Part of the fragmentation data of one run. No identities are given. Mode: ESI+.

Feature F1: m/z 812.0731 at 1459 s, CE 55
(63.9629,78%)|(65.9865,62%)|(71.0112,74%)|(191.8292,83%)|(516.4062,91%)|(768.0572,100%)

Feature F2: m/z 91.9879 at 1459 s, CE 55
(56.2301,73%)|(62.7807,100%)|(63.4737,76%)|(64.1190,93%)

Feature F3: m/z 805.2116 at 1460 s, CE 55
(140.0566,100%)|(263.9631,88%)|(655.3234,100%)|(730.1407,100%)

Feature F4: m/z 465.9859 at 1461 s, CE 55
(66.7915,70%)|(75.6610,79%)|(88.7685,75%)|(96.3200,92%)|(126.6025,82%)|(126.6461,80%)|(189.9699,100%)|(305.0177,77%)

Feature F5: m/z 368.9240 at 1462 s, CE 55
(54.4697,80%)|(61.4577,74%)|(72.1767,74%)|(83.2737,79%)|(99.4710,93%)|(175.7674,81%)|(366.1045,100%)

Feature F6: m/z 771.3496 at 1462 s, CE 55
(168.9129,82%)|(253.0336,80%)|(276.0996,79%)|(426.9033,100%)

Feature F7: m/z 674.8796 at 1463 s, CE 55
(134.1736,86%)|(173.0402,100%)|(199.0311,86%)|(468.2436,99%)

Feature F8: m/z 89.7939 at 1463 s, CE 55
(58.0568,70%)|(69.1582,100%)|(70.8344,93%)|(72.0073,78%)|(79.5696,74%)

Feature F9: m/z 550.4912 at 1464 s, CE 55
(136.0855,71%)|(248.7174,90%)|(376.8410,91%)|(408.8336,71%)|(489.9716,100%)

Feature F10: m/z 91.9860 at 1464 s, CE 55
(50.7977,77%)|(67.1063,85%)|(77.2106,100%)

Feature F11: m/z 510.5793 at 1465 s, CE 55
(86.9248,88%)|(146.0487,95%)|(155.8880,95%)|(277.8893,100%)|(333.1668,86%)|(363.0444,95%)

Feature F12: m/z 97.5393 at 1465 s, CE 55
(54.1497,93%)|(54.1523,74%)|(56.9879,72%)|(57.6875,100%)|(58.9640,82%)|(71.0200,92%)

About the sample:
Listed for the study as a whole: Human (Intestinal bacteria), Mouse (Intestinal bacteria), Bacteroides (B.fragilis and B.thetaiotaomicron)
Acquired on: Thermo Q-Exactive HF
Method: Fmoc-derivatization-LC-HRMS
Material: culture medium supernatant
Treatment: 13C-labelled inulin tracer
Time: 24 h
Data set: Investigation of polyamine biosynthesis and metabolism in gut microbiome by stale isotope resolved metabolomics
